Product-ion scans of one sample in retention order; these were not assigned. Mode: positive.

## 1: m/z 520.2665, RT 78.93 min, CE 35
184.0111: 28 | 271.1500: 43
272.2230: 58 | 335.2507: 1000
433.9965: 18 | 443.8954: 10
502.2439: 113 | 503.3071: 16

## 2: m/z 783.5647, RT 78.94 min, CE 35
271.2495: 257 | 293.9738: 291
425.0934: 495 | 450.9760: 248
493.4834: 287 | 503.4109: 1000
518.9576: 348 | 521.3853: 942
569.0847: 244 | 603.4596: 242
604.9279: 285 | 651.1479: 637
748.9445: 287 | 765.5135: 566

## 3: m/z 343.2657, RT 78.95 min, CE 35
149.0874: 48 | 150.0053: 47
150.9950: 29 | 191.1279: 11
193.1012: 16 | 243.2074: 24
244.1248: 46 | 245.2358: 50
247.2428: 15 | 269.1843: 16
307.2865: 45 | 314.3303: 39
315.3372: 27 | 325.2108: 1000

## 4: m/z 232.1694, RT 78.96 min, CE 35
68.9707: 18 | 82.9612: 14
92.9231: 35 | 104.9771: 109
110.9822: 1000 | 120.0645: 10
121.9648: 333 | 214.1003: 12

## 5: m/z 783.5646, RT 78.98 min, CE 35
271.2027: 483 | 337.1158: 420
379.4606: 330 | 393.1360: 369
403.3452: 562 | 412.0098: 468
455.0178: 369 | 503.4849: 1000
521.4291: 830 | 633.2155: 352
635.4677: 345 | 651.3388: 436
653.3614: 537 | 765.4574: 686

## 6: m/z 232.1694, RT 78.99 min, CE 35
68.9740: 17 | 82.9968: 14
92.9398: 27 | 105.0878: 114
110.9434: 1000 | 122.0605: 297
214.0705: 11

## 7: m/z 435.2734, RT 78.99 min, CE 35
147.0615: 88 | 156.8816: 25
164.8097: 36 | 209.0337: 17
217.2250: 109 | 235.2207: 198
253.1213: 372 | 271.1109: 1000
321.3975: 21 | 347.3007: 18
375.2464: 19 | 399.2847: 31
416.9421: 627 | 418.1617: 25

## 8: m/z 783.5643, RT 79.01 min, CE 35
266.9695: 110 | 276.2453: 95
371.1973: 114 | 381.3143: 127
395.1776: 146 | 503.3353: 1000
523.7991: 123 | 603.1287: 86
632.9740: 154 | 651.1376: 378
739.4133: 177 | 741.1217: 117
747.3636: 179 | 765.2882: 595

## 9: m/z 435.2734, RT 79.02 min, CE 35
147.0601: 77 | 165.0518: 92
169.0624: 27 | 217.2081: 120
235.2117: 210 | 253.1780: 466
271.0796: 1000 | 273.1501: 21
333.2991: 30 | 354.0488: 18
377.3811: 16 | 380.4599: 20
398.9901: 80 | 417.0345: 915

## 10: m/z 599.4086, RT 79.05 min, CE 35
203.1286: 148 | 211.1749: 96
221.0334: 1000 | 281.3164: 113
287.3140: 98 | 299.2927: 155
365.1657: 102 | 373.3483: 93
391.2472: 369 | 419.3963: 137
427.3915: 217 | 507.4006: 457
563.5112: 126 | 581.5095: 645

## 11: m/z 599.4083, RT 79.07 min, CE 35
203.1095: 135 | 209.0008: 129
221.1477: 1000 | 261.2266: 74
289.1019: 85 | 299.1595: 92
365.3123: 77 | 391.3690: 334
419.3885: 176 | 427.3501: 167
507.4110: 467 | 525.2252: 75
563.5567: 140 | 581.3425: 592

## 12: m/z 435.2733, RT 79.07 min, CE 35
147.0039: 121 | 165.0905: 30
217.2687: 204 | 235.2233: 277
253.1976: 567 | 271.2001: 1000
327.1675: 27 | 361.2197: 31
377.3865: 28 | 388.9619: 49
398.6760: 42 | 399.2786: 81
416.9701: 903 | 418.2603: 30

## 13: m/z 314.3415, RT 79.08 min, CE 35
270.7158: 13 | 296.3477: 1000
297.3497: 20

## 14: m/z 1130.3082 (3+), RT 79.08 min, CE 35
804.1409: 240 | 923.4968: 218
969.5382: 188 | 994.3942: 294
1050.9451: 443 | 1080.6405: 193
1107.8044: 173 | 1111.9222: 207
1181.4313: 388 | 1282.9952: 650
1283.7875: 267 | 1287.3376: 330
1399.0879: 312 | 1458.9041: 1000

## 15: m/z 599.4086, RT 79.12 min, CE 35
203.1378: 95 | 209.0927: 103
211.1019: 90 | 221.1527: 1000
237.2708: 89 | 327.2839: 108
365.2682: 157 | 387.2231: 102
391.3087: 647 | 419.3316: 156
427.4437: 210 | 507.4078: 490
563.4843: 133 | 581.4242: 917

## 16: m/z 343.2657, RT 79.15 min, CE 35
245.1857: 10 | 247.2562: 15
307.1948: 41 | 314.3816: 45
315.3623: 19 | 325.2251: 1000

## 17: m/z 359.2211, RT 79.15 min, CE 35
123.0311: 46 | 131.1215: 49
205.2240: 53 | 260.3067: 83
269.0283: 64 | 278.2670: 43
279.3187: 50 | 286.2519: 56
295.2221: 53 | 304.2609: 44
324.2606: 97 | 324.9558: 84
342.2464: 1000 | 343.0339: 166

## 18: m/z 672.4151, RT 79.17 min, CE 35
271.1542: 500 | 282.0360: 482
292.2791: 600 | 293.0459: 761
341.7878: 382 | 356.1913: 622
366.3645: 832 | 403.4573: 471
556.1915: 685 | 598.4230: 522
628.9529: 962 | 637.3854: 506
645.8148: 475 | 654.5960: 1000

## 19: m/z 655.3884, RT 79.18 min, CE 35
271.0553: 354 | 340.9705: 214
353.2373: 201 | 472.7749: 265
491.3705: 297 | 501.5943: 199
502.9638: 421 | 513.4684: 223
573.9309: 248 | 582.3738: 344
601.2288: 186 | 623.8464: 277
627.2536: 210 | 637.2990: 1000

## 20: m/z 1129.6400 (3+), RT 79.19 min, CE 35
806.0582: 380 | 866.8739: 514
994.2107: 331 | 1051.1527: 427
1076.5691: 303 | 1209.6685: 506
1282.9060: 1000 | 1283.7614: 367
1287.8195: 300 | 1400.6105: 309
1407.8713: 412 | 1440.7516: 740
1458.5439: 759 | 1472.5439: 319

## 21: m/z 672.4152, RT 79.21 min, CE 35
195.0106: 117 | 264.1458: 161
331.0757: 1000 | 399.3793: 117
475.2576: 261 | 479.5741: 128
492.5052: 267 | 504.3813: 113
587.3007: 161 | 629.1964: 293
640.3698: 152 | 648.1834: 155
654.1224: 578 | 655.5551: 360

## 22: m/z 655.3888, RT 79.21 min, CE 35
273.2215: 403 | 293.1349: 198
295.1754: 308 | 314.8549: 356
491.5095: 421 | 493.2569: 382
524.9108: 249 | 574.3354: 275
595.1904: 341 | 609.0745: 246
610.5106: 341 | 636.8205: 1000
637.4551: 577 | 638.4587: 275

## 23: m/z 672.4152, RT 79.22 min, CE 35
251.2632: 278 | 397.1909: 300
413.2317: 264 | 429.5079: 268
434.4560: 334 | 457.0526: 503
469.2971: 279 | 553.0698: 299
557.0217: 436 | 587.1299: 691
599.2831: 667 | 629.4844: 1000
641.0772: 371 | 655.1547: 302

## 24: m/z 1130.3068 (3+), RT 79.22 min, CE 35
1042.4607: 481 | 1050.7860: 432
1070.5542: 438 | 1071.4373: 221
1212.3715: 212 | 1283.1111: 434
1400.1715: 223 | 1408.9429: 345
1428.3511: 280 | 1440.7808: 655
1458.2745: 338 | 1459.0500: 1000
1459.7365: 308 | 1471.6591: 253

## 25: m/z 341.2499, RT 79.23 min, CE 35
120.9658: 31 | 135.0561: 37
149.0101: 251 | 175.0972: 28
177.0709: 64 | 191.0938: 91
217.0622: 62 | 243.2317: 239
245.1606: 31 | 247.2167: 41
257.1968: 31 | 285.1827: 46
305.2545: 38 | 323.2135: 1000

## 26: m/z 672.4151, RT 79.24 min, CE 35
329.9729: 132 | 331.1249: 1000
472.3516: 248 | 475.3992: 899
492.1983: 191 | 493.1875: 274
533.7020: 192 | 569.2964: 289
597.8794: 152 | 629.3782: 299
637.1136: 371 | 653.9920: 525
654.9990: 317 | 662.9399: 152

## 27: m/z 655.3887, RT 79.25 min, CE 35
272.2520: 484 | 313.1905: 435
401.4877: 583 | 423.0598: 447
437.0629: 435 | 439.4272: 471
465.2252: 411 | 490.9701: 413
557.7009: 730 | 599.3333: 471
610.7891: 617 | 627.4385: 448
636.2490: 1000 | 637.6679: 824

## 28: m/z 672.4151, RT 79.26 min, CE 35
267.2459: 265 | 293.0683: 1000
493.3551: 196 | 497.3875: 205
501.1387: 207 | 541.4406: 196
543.2025: 323 | 554.9514: 188
575.2881: 373 | 619.5925: 230
626.7885: 278 | 629.3543: 604
655.3287: 927 | 656.3096: 292

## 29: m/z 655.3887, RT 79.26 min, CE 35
199.0919: 181 | 305.2653: 149
364.2780: 188 | 384.0183: 163
432.2128: 233 | 482.0759: 196
492.1429: 181 | 510.2668: 225
527.2536: 181 | 553.3371: 241
562.0962: 179 | 612.0992: 288
624.2864: 256 | 638.4623: 1000

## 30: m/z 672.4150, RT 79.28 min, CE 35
293.2446: 841 | 342.9164: 418
355.2380: 482 | 377.4551: 494
415.0141: 286 | 416.2518: 347
503.5650: 498 | 543.2606: 473
587.3041: 792 | 599.5068: 347
624.3977: 349 | 629.3376: 298
632.8282: 290 | 655.2734: 1000

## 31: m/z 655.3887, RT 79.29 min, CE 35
235.1851: 143 | 274.1498: 153
292.2476: 183 | 368.3865: 171
441.3411: 566 | 457.1328: 291
521.9520: 343 | 557.3352: 194
583.2487: 143 | 609.3574: 501
610.2812: 191 | 612.4968: 163
614.1185: 153 | 638.5140: 1000

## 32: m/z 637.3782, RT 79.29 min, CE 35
239.0697: 16 | 301.1353: 53
313.3405: 1000 | 341.1331: 34
355.2500: 19 | 385.3572: 38
397.3976: 26 | 409.3810: 24
438.6541: 23 | 439.3577: 118
457.3187: 615 | 475.2565: 130
601.3167: 13 | 619.2355: 35

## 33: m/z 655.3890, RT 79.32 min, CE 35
213.2492: 172 | 348.2936: 320
353.2980: 171 | 424.1383: 220
488.7540: 172 | 497.5179: 254
524.0784: 200 | 550.5892: 372
573.3246: 1000 | 589.8385: 219
610.4141: 220 | 628.8839: 275
637.7570: 740 | 638.3777: 244

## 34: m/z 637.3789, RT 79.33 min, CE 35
239.1765: 19 | 301.2107: 15
313.3340: 1000 | 341.2914: 19
355.1939: 20 | 383.0825: 17
385.3743: 14 | 409.2467: 24
421.3667: 22 | 439.2255: 116
457.3495: 599 | 475.1580: 136
505.1753: 19 | 619.1610: 20

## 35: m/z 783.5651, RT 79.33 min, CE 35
293.1798: 403 | 422.9154: 780
456.1323: 388 | 476.3688: 379
503.4087: 385 | 504.3851: 914
507.0035: 433 | 587.4272: 774
600.4187: 298 | 616.6400: 792
651.6945: 471 | 747.4993: 735
748.3036: 812 | 766.5991: 1000

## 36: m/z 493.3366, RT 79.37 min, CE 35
237.0050: 368 | 292.3145: 322
301.0417: 440 | 345.2133: 317
347.8256: 338 | 407.9951: 592
411.4560: 302 | 433.2112: 871
434.2962: 618 | 435.3239: 583
451.4246: 435 | 457.3067: 385
460.9010: 531 | 475.4310: 1000

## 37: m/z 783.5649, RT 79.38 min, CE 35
317.3700: 268 | 375.1879: 291
442.0876: 271 | 473.4171: 238
503.0807: 260 | 503.7149: 323
504.3513: 639 | 515.9122: 284
622.1139: 653 | 633.3327: 326
748.3569: 360 | 759.9627: 705
765.8076: 833 | 766.4999: 1000

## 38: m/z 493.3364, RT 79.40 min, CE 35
271.0096: 152 | 273.0424: 123
287.1252: 129 | 331.6937: 100
345.4296: 152 | 347.0526: 147
367.9844: 88 | 417.4687: 72
420.2062: 88 | 421.2682: 108
434.2906: 128 | 457.7130: 277
475.4296: 1000 | 476.7147: 184

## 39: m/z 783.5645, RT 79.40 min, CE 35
262.1553: 211 | 489.2547: 311
504.2554: 288 | 521.5731: 674
522.6523: 1000 | 537.5306: 209
542.4564: 220 | 600.5812: 521
652.5086: 402 | 702.8302: 221
727.8160: 248 | 748.2547: 565
749.2509: 247 | 766.5201: 985

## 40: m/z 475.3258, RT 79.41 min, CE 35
183.0375: 36 | 201.1231: 24
239.0807: 38 | 271.0657: 394
313.3506: 1000 | 341.3066: 20
355.3373: 25 | 383.2601: 24
385.1864: 21 | 439.0892: 30
457.2948: 260

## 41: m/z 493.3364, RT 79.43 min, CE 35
163.2002: 292 | 221.2743: 513
305.3818: 311 | 310.2555: 456
328.9472: 661 | 402.7056: 333
405.1262: 560 | 407.3640: 285
409.2754: 228 | 417.4474: 488
433.3147: 343 | 435.3213: 277
465.4157: 324 | 475.1594: 1000

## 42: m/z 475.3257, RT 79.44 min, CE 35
182.9553: 14 | 201.0296: 22
239.0791: 31 | 271.1472: 406
313.2854: 1000 | 323.1763: 12
341.2200: 16 | 355.2315: 31
383.2659: 25 | 385.0084: 46
419.3613: 16 | 421.4186: 18
439.1499: 43 | 457.2367: 183

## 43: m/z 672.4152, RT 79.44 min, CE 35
266.1119: 48 | 320.9405: 17
347.3495: 348 | 420.3215: 15
448.5355: 27 | 473.1663: 19
486.0851: 19 | 509.3633: 16
512.3920: 153 | 513.0257: 16
564.5049: 25 | 593.2640: 1000
593.9518: 213 | 656.4695: 41

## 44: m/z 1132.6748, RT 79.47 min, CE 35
913.0280: 487 | 944.0149: 766
966.7072: 417 | 970.2686: 246
1088.6157: 1000

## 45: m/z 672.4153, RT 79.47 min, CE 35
294.0511: 28 | 347.1954: 561
433.0425: 22 | 512.3406: 64
513.0510: 37 | 533.1689: 37
593.6086: 1000 | 604.4144: 26
614.7326: 65 | 617.4090: 52
621.3193: 22 | 644.5208: 30
656.0556: 73 | 657.2563: 44

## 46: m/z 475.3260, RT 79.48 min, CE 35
239.0898: 32 | 271.0836: 465
313.2897: 1000 | 341.1682: 29
355.1812: 13 | 367.2881: 18
383.2658: 11 | 385.1419: 42
439.2620: 37 | 457.3959: 217

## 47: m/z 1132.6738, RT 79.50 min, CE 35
625.4859: 209 | 677.2385: 232
771.2768: 153 | 805.5134: 247
952.2974: 467 | 970.4716: 1000
1024.3719: 882 | 1114.6814: 505

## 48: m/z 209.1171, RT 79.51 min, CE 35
121.0408: 18 | 149.0933: 17
162.0911: 13 | 168.0475: 346
177.0152: 82 | 178.0886: 18
181.0339: 114 | 194.0368: 1000

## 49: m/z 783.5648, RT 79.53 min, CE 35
377.3987: 158 | 423.3931: 241
463.1610: 240 | 465.3873: 176
503.5151: 456 | 521.3338: 511
522.2028: 184 | 598.6638: 238
603.2595: 179 | 651.1191: 1000
683.4165: 247 | 709.3215: 247
765.2820: 646 | 766.6599: 168

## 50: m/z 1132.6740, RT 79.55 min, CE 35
694.2528: 395 | 841.0234: 296
967.9622: 558 | 1052.9143: 394
1086.4529: 412 | 1120.2800: 1000

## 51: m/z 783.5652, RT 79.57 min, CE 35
275.1809: 189 | 299.1253: 189
408.8455: 372 | 477.4015: 165
503.3859: 1000 | 518.8802: 256
521.2289: 584 | 532.4268: 251
533.2337: 165 | 569.5657: 286
709.0956: 313 | 723.0292: 260
747.4947: 353 | 765.4489: 206

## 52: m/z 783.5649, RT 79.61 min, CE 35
271.2982: 195 | 319.3374: 130
455.3066: 248 | 497.3775: 145
503.4053: 945 | 518.9380: 336
521.4014: 506 | 543.2363: 136
623.4335: 119 | 639.3540: 198
651.1949: 1000 | 739.1134: 162
765.3394: 693 | 766.0411: 149

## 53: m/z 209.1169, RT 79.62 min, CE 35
121.0811: 18 | 149.1153: 27
167.9791: 314 | 177.0936: 87
178.1189: 15 | 181.1345: 113
194.0403: 1000

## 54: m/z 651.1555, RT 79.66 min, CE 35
271.0610: 1000 | 313.1293: 10
403.1421: 18 | 433.0837: 56
475.1133: 34 | 519.1232: 612
565.0838: 77 | 620.2024: 16
633.3692: 14

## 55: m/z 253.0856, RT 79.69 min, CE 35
122.8893: 34 | 129.0258: 103
147.1892: 39 | 150.9632: 1000
152.0022: 39 | 179.1458: 72
193.1637: 40 | 195.0172: 39
197.0539: 71 | 207.0783: 34
217.2140: 38 | 225.1966: 157
235.0869: 189 | 238.0758: 124

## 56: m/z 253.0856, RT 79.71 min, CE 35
128.9895: 114 | 151.0555: 1000
152.0972: 24 | 179.1206: 29
183.0496: 25 | 195.0932: 37
197.0867: 62 | 207.1794: 53
211.1270: 27 | 217.1919: 42
225.2354: 114 | 234.2549: 46
235.1658: 166 | 238.0749: 140

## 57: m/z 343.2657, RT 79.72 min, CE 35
269.2039: 11 | 297.1825: 11
307.3052: 49 | 325.1909: 1000

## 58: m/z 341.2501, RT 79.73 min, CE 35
121.0164: 24 | 135.0684: 26
147.0522: 22 | 149.1161: 94
161.0349: 20 | 175.0542: 19
191.0054: 28 | 205.1897: 16
217.1917: 24 | 243.1140: 65
247.3014: 57 | 285.2184: 19
305.2970: 30 | 323.2585: 1000

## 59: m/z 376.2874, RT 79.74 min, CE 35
143.1774: 86 | 191.0760: 113
264.0925: 157 | 271.9805: 91
277.1951: 298 | 304.7899: 125
313.0144: 145 | 326.3261: 91
327.3531: 1000 | 332.3325: 162
340.9059: 104 | 346.6910: 91
357.1087: 440 | 358.0542: 736

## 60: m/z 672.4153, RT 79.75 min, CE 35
257.0823: 184 | 274.8989: 228
293.3626: 271 | 317.3160: 183
335.3011: 208 | 341.4087: 608
419.1658: 271 | 518.2015: 219
523.2905: 182 | 622.4769: 181
625.7134: 209 | 636.3074: 217
640.4017: 446 | 654.2085: 1000

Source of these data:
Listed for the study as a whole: Petroselinum crispum, blank sample
Mass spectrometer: LTQ-FT (Thermo Fisher Scientific)
Sample: organism: Petroselinum crispum; tissue: shoot; treatment: greenhouse grown, 34S labeled; cultivar: Paramount
Data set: LC-MS analysis of parsley
Repository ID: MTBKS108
